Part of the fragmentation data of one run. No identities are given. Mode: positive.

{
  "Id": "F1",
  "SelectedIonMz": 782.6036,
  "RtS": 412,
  "mzs": [184.0731,341.3074,627.5313,641.5499,782.5966],
  "intensities": [18,1,8,11,100]
}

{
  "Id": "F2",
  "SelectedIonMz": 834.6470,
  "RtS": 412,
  "mzs": [184.0727,465.2660,493.2886,649.5353,651.5336,747.6030,775.5134,775.5988,776.6049],
  "intensities": [73,4,5,5,7,19,7,10,100]
}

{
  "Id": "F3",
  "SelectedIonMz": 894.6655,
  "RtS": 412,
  "mzs": [184.0724,836.6108,894.6539],
  "intensities": [12,67,100]
}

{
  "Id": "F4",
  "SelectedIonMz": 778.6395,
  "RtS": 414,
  "mzs": [184.0723,364.2617,365.2627,388.2928,389.2952,413.3016,414.3074,415.3131,593.5540,637.5541,720.5895],
  "intensities": [11,5,6,6,5,6,13,10,6,100,65]
}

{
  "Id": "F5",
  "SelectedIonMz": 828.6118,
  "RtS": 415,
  "mzs": [184.0723,185.0776,315.2679,603.5312,604.5402,627.5419,628.5427,629.5435,643.5669,653.5519,687.5917,768.5635,769.5592,770.6005,810.6821,828.6171],
  "intensities": [6,1,2,3,12,1,4,5,10,2,20,1,4,13,1,100]
}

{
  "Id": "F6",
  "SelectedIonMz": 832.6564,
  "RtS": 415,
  "mzs": [184.0728,604.5374,745.5544,747.6005,774.6001],
  "intensities": [19,8,9,5,100]
}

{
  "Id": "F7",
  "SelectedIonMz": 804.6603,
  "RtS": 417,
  "mzs": [184.0726,746.6044,804.6516],
  "intensities": [12,100,18]
}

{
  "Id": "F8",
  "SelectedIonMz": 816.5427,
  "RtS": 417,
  "mzs": [164.0072,184.0709,631.5634,653.5519,675.5310,773.5115,816.5533],
  "intensities": [1,1,15,3,11,7,100]
}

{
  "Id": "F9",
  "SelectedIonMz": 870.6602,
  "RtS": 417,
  "mzs": [184.0726,685.6023,812.6158,870.6598],
  "intensities": [15,4,65,100]
}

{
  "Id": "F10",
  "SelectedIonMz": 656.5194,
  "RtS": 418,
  "mzs": [293.2280,309.0454,311.2567,385.2769,591.3611,591.3950,621.4859,639.5016,639.5296,656.5276],
  "intensities": [5,6,62,14,4,3,15,9,3,100]
}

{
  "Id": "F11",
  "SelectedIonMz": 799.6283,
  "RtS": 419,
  "mzs": [184.0727,185.0750,186.0765,614.5589,656.5662,658.5820,756.5015],
  "intensities": [100,21,10,10,9,33,4]
}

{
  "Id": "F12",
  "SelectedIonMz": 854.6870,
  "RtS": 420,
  "mzs": [184.0724,655.5656,669.5804,713.6035,753.5653,796.6141,854.6785],
  "intensities": [14,14,7,3,3,54,100]
}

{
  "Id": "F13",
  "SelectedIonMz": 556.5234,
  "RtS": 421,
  "mzs": [256.2631,283.2277,284.2984,285.2388,300.3469,313.2719,371.2285,520.5733,521.4369,521.4586,538.5754,556.5316],
  "intensities": [11,3,3,2,4,8,4,3,2,5,48,100]
}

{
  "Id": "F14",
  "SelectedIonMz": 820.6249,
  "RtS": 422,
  "mzs": [184.0729,679.5660,762.6003,820.6265],
  "intensities": [18,6,100,66]
}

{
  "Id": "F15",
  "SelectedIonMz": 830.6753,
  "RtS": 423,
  "mzs": [184.0730,772.6226,830.6712],
  "intensities": [12,100,25]
}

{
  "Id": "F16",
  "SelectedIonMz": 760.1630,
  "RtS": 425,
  "mzs": [184.0728,185.0764,619.5583,742.6321],
  "intensities": [100,13,4,4]
}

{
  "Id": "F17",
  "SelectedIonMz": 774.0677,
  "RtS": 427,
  "mzs": [184.0726,185.0757,186.0767,577.5228,632.5612,633.5691,731.4999],
  "intensities": [100,18,5,6,6,9,11]
}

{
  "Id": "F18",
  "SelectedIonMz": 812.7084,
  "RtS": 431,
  "mzs": [124.9998,184.0728,185.0753,794.6642,810.0804],
  "intensities": [7,100,42,23,9]
}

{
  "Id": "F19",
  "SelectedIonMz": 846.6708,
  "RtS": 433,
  "mzs": [184.0729,788.6179,846.6663],
  "intensities": [11,100,27]
}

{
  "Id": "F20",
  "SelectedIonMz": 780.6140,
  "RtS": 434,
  "mzs": [387.2902,388.2935,389.2968,392.2935,393.2966,394.2987,511.3040,512.3058,637.5557,638.5599,639.5667,762.5725],
  "intensities": [53,100,69,31,47,23,6,6,5,7,92,9]
}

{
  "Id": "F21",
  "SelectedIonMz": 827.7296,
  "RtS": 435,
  "mzs": [184.0727,185.0772,642.5873,647.6183,664.6204,665.6248],
  "intensities": [100,7,7,30,8,62]
}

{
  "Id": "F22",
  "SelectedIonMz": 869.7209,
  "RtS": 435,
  "mzs": [184.0728,684.6000,811.6686,869.7141],
  "intensities": [15,23,100,17]
}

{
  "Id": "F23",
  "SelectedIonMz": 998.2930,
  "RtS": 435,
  "mzs": [221.0832,223.0622,266.9998,281.0508,297.0787,341.0181,355.0711,371.1018,415.0387,429.0886,445.1191,503.1072,519.1407,963.2548,998.2912],
  "intensities": [1,1,2,5,1,6,17,19,1,15,13,8,2,13,100]
}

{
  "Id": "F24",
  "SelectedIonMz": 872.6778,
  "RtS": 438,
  "mzs": [184.0728,731.6003,814.6324],
  "intensities": [19,9,100]
}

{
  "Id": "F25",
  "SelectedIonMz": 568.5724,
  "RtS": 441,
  "mzs": [59.0634,264.2692,265.2726,266.2756,283.2812,532.5219,532.5482,550.4903,550.5478,568.5672],
  "intensities": [5,16,27,13,5,4,5,6,100,51]
}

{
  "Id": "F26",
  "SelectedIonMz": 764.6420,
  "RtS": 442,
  "mzs": [184.0733,264.2681,579.5350,580.5352,584.5751,623.6109,764.6409],
  "intensities": [6,8,56,2,4,14,100]
}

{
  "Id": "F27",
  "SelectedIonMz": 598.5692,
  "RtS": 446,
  "mzs": [59.0640,299.2893,339.2920,531.4996,549.5019,563.5346,580.5531,581.5473,598.5754],
  "intensities": [5,28,28,5,5,78,9,17,100]
}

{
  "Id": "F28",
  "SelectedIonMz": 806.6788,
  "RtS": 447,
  "mzs": [184.0727,390.2799,393.2971,414.3045,415.3096,417.3365,665.5818,748.6184],
  "intensities": [17,7,4,9,6,20,30,100]
}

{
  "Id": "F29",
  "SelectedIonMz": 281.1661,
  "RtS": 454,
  "mzs": [121.0303,149.0238,150.0273,151.0272,206.0869,207.0915,281.1683],
  "intensities": [6,48,76,100,7,19,28]
}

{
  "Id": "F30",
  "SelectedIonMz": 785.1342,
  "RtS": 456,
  "mzs": [123.0967,184.0727,600.5211,622.6097,623.6346,626.5957,642.5612,643.5948,644.5648,644.5947],
  "intensities": [4,72,58,14,32,5,19,46,23,100]
}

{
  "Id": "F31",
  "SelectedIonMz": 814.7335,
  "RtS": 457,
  "mzs": [124.9998,184.0728,185.0753,796.6806,812.0885],
  "intensities": [7,100,40,24,10]
}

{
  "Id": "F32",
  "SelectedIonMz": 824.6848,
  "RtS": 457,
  "mzs": [184.0728,627.5395,652.5990,683.5972,776.5875,813.6832,814.6931],
  "intensities": [100,5,6,100,8,41,13]
}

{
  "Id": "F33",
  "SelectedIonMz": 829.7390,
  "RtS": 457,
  "mzs": [184.0734,648.6347,649.6304,666.6401,667.6436,769.5247,811.6880,829.7381],
  "intensities": [22,1,7,2,19,2,1,100]
}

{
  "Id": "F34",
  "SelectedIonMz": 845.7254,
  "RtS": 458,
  "mzs": [184.0731,787.6709,845.7214],
  "intensities": [18,100,16]
}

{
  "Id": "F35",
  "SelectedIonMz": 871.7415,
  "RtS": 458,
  "mzs": [184.0729,813.6851,871.7382],
  "intensities": [15,100,16]
}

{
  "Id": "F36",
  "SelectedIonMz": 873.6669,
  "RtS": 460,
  "mzs": [184.0728,690.5981,814.5845,814.6881,815.6912,816.6518,873.6569],
  "intensities": [9,4,14,8,73,4,100]
}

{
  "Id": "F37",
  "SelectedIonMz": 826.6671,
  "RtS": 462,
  "mzs": [184.0728,683.5977,684.5965,685.6052,826.6614],
  "intensities": [12,2,4,27,100]
}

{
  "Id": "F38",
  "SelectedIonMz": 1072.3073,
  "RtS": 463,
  "mzs": [221.0873,223.0608,266.9978,281.0519,297.0818,341.0186,355.0719,371.1001,415.0338,429.0877,445.1188,503.1071,519.1469,573.4830,577.1219,663.4586,664.4608,665.4612,1021.2396,1037.2737,1038.2594,1072.3108],
  "intensities": [1,1,2,4,1,4,14,13,1,9,8,5,2,1,2,1,2,2,1,9,1,100]
}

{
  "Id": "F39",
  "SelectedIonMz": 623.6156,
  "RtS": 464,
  "mzs": [59.0628,88.1080,325.2764,339.2877,353.3094,563.4312,565.5529,587.5449,589.5200,589.5451,605.5410,605.6174,607.5554,623.6229],
  "intensities": [9,2,18,17,3,4,2,3,42,6,5,4,9,100]
}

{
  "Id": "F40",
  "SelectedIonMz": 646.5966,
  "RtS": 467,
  "mzs": [264.2668,313.2704,387.3093,537.5361,611.5611,628.5989,629.5549,646.5908],
  "intensities": [8,14,8,4,100,33,4,54]
}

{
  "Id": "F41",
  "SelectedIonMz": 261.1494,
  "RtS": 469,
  "mzs": [98.9764,99.9770,123.0847,140.0043,141.0015,141.0409,159.0347,159.9985,160.0362,201.0666],
  "intensities": [100,23,9,54,49,24,54,23,16,23]
}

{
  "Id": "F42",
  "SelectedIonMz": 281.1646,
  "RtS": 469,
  "mzs": [149.0228,150.0262,151.0279,206.0886,207.0905,281.1641],
  "intensities": [57,72,100,9,20,28]
}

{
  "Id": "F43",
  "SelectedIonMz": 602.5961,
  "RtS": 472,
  "mzs": [313.2738,329.3271,567.5568,585.5674,602.5925],
  "intensities": [51,53,100,7,36]
}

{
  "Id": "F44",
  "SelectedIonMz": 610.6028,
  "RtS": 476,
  "mzs": [59.0651,280.3235,311.2523,311.2661,313.2753,326.3077,328.3179,339.2934,495.4322,561.5223,575.4974,575.5201,577.5132,592.5574,592.6141,592.6363,592.6655,593.4760,593.5293,593.5596,593.5813,610.6056],
  "intensities": [12,11,7,4,11,4,7,19,13,8,12,16,4,13,27,5,4,10,10,11,5,100]
}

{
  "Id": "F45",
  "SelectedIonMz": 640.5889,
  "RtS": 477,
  "mzs": [339.2895,340.2928,341.2952,605.5439,623.5517,640.5867],
  "intensities": [22,46,34,83,10,100]
}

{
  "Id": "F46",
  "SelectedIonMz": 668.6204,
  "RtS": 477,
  "mzs": [74.0965,266.2847,307.2878,385.2757,552.5099,553.5134,583.5665,619.5946,633.5986,633.6230,651.4980,651.5418,666.4006],
  "intensities": [10,6,5,81,10,100,4,5,5,4,10,12,5]
}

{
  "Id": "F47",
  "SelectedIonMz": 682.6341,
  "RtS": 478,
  "mzs": [88.1126,440.2117,495.2657,496.2687,497.2747,552.3129,552.3452,553.3364,567.5229,608.3934,609.3984,647.5648,664.4357,664.6257,665.4576,682.6290],
  "intensities": [38,4,3,7,8,4,5,15,3,7,20,6,3,7,68,100]
}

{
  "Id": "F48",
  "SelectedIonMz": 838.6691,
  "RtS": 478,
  "mzs": [184.0729,653.5510,654.5551,655.6217,658.6522,697.5997,779.6225,820.6923,821.6616,838.6771],
  "intensities": [7,54,2,3,2,3,6,8,7,100]
}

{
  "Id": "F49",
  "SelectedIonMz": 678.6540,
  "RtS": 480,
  "mzs": [59.0624,184.0715,269.2210,357.3604,361.2747,563.4932,563.5223,563.5483,580.5362,602.5728,602.6003,620.6116,633.5961,643.5513,643.5896,643.6447,660.6262,661.4556,661.5964,661.6282,676.4332,678.6498],
  "intensities": [11,1,1,3,1,2,3,2,4,1,1,1,1,1,1,1,1,5,3,1,2,100]
}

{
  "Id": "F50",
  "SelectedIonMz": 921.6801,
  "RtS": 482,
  "mzs": [301.1406,643.5300],
  "intensities": [10,100]
}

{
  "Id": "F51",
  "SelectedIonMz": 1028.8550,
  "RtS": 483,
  "mzs": [149.0228,279.1569,339.2911,391.2857,603.5388,621.5426,638.5742,1028.8408],
  "intensities": [11,7,50,75,65,12,100,42]
}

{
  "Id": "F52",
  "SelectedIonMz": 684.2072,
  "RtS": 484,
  "mzs": [147.0651,207.0324,221.0846,267.0006,281.0509,295.1016,341.0178,355.0695,400.9871,429.0892,489.0547,684.2045],
  "intensities": [1,3,4,2,3,1,17,11,2,26,1,100]
}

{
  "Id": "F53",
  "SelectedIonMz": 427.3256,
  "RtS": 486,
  "mzs": [71.0741,86.0983,104.1056,118.9217,136.9259,162.9458,184.0696,185.1188,222.0131,222.0259,240.0335,264.2667,265.2585,376.4131,418.2970,418.3198,418.3458,418.8246,427.3253],
  "intensities": [1,1,2,3,4,18,3,3,1,4,1,12,3,2,1,19,4,13,100]
}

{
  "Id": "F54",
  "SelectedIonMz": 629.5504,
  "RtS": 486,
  "mzs": [203.1830,252.2713,253.2743,262.2478,263.2570,264.2667,265.2709,269.2247,282.2789,283.2781,287.2403,305.2401,313.2530,361.2709,363.2864,387.2889,389.3020,594.5403,594.5578,599.5866,611.5446,611.5947],
  "intensities": [12,9,10,29,21,100,74,20,13,9,25,6,36,21,12,39,8,11,7,13,80,48]
}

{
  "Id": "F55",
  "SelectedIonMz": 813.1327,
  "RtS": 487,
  "mzs": [184.0723,341.3004,627.5385,628.5402,633.6469,650.6432,651.6297,795.6849],
  "intensities": [100,4,6,50,10,6,10,13]
}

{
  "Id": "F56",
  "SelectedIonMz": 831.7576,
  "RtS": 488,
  "mzs": [184.0721,633.6453,650.6434,651.6467,668.6552,669.6569,831.7502],
  "intensities": [18,2,2,14,5,29,100]
}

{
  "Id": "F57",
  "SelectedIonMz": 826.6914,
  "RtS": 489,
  "mzs": [184.0732,654.6154,685.6116,778.6067,779.6138,815.7003,816.6986],
  "intensities": [23,12,6,27,7,100,33]
}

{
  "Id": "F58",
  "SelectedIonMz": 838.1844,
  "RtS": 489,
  "mzs": [653.5475,654.6155,655.6199,778.6075,779.6136,838.1841],
  "intensities": [10,25,45,37,100,5]
}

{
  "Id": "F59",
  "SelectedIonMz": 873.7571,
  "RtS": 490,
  "mzs": [184.0729,815.7015],
  "intensities": [14,100]
}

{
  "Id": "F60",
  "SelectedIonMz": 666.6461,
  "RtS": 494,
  "mzs": [551.5033,631.5558,648.6287],
  "intensities": [100,4,6]
}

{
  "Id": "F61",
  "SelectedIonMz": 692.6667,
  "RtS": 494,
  "mzs": [59.0628,301.1404,302.1435,413.2664,414.2676,577.5178,616.6031,657.5792,675.5008,692.6664],
  "intensities": [8,8,5,14,26,66,3,3,3,100]
}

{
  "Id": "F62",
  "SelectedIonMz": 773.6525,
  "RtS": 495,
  "mzs": [614.6234,632.6332,755.6460,773.6458],
  "intensities": [16,64,9,100]
}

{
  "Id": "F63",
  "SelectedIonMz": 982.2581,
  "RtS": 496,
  "mzs": [223.0606,266.9971,281.0518,297.0811,341.0172,355.0694,371.1003,429.0883,445.1205,503.1070,519.1381,521.1272,895.7015,982.2583],
  "intensities": [1,2,4,2,4,16,17,8,12,2,3,1,2,100]
}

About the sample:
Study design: Macrophages from wild type and RAGE knockout mice were left untreated or exposed to BSA control, palmitate plus oleate, or conditioned media from adipocytes treated with BSA or palmitate plus oleate. The study examines how fatty acids and genotype affect macrophage lipid levels, with 4 replicates per group.
Sample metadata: method: QTOF positive mode; run type: pooled QC
Project: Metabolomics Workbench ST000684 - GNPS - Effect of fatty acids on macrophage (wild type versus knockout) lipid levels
